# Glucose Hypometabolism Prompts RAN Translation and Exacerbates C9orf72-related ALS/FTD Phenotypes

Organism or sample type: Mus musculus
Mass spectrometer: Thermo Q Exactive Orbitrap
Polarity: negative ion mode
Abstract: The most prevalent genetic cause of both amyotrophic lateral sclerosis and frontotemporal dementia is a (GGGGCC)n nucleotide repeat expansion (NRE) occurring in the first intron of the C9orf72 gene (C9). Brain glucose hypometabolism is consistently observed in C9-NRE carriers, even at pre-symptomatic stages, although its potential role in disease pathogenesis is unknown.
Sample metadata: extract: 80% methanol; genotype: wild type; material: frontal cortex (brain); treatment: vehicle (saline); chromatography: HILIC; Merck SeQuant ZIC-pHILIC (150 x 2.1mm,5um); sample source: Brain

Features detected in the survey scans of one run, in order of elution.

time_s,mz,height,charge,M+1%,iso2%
1010,364.960,2.7e4,-,-,-
1012,452.938,2.8e4,-,-,-
1014,119.030,2.6e4,-,-,-
1016,246.981,5.7e4,-,-,-
1018,209.009,3.4e5,1,11,-
1018,263.012,4.3e4,-,-,-
1018,138.031,2.3e4,-,-,-
1018,254.961,2.1e4,-,-,-
1020,165.019,1.1e5,-,-,-
1021,304.067,3.3e4,-,-,-
1023,292.946,6.3e4,-,-,-
1023,233.924,3.3e4,-,-,-
1023,128.030,2.2e4,-,-,-
1024,142.014,2.6e4,-,-,-
1024,89.002,2.2e4,-,-,-
1025,128.040,2.6e4,-,-,-
1027,125.900,2.7e4,-,-,-
1028,110.025,1.9e5,-,-,-
1028,181.009,8.0e4,-,-,-
1029,299.001,7.1e4,-,-,-
1029,136.040,6.7e4,-,-,-
1029,273.883,5.4e4,-,-,-
1031,239.140,2.9e4,-,-,-
1031,196.970,2.3e4,-,-,-
1032,237.124,5.6e4,-,-,-
1033,302.051,1.4e5,1,12,-
1033,192.911,4.4e4,-,-,-
1033,229.954,3.4e4,-,-,-
1033,342.044,2.9e4,-,-,-
1033,111.028,2.1e4,-,-,-
1035,488.905,2.2e4,-,-,-
1036,112.999,2.3e5,-,-,-
1036,119.030,3.0e4,-,-,-
1036,117.929,2.5e4,-,-,-
1037,350.860,4.7e4,-,-,-
1037,196.903,3.6e4,-,-,-
1037,274.880,2.3e4,-,-,-
1037,125.900,2.2e4,-,-,-
1039,272.883,2.6e5,-,-,-
1039,195.905,1.4e5,1,9,-
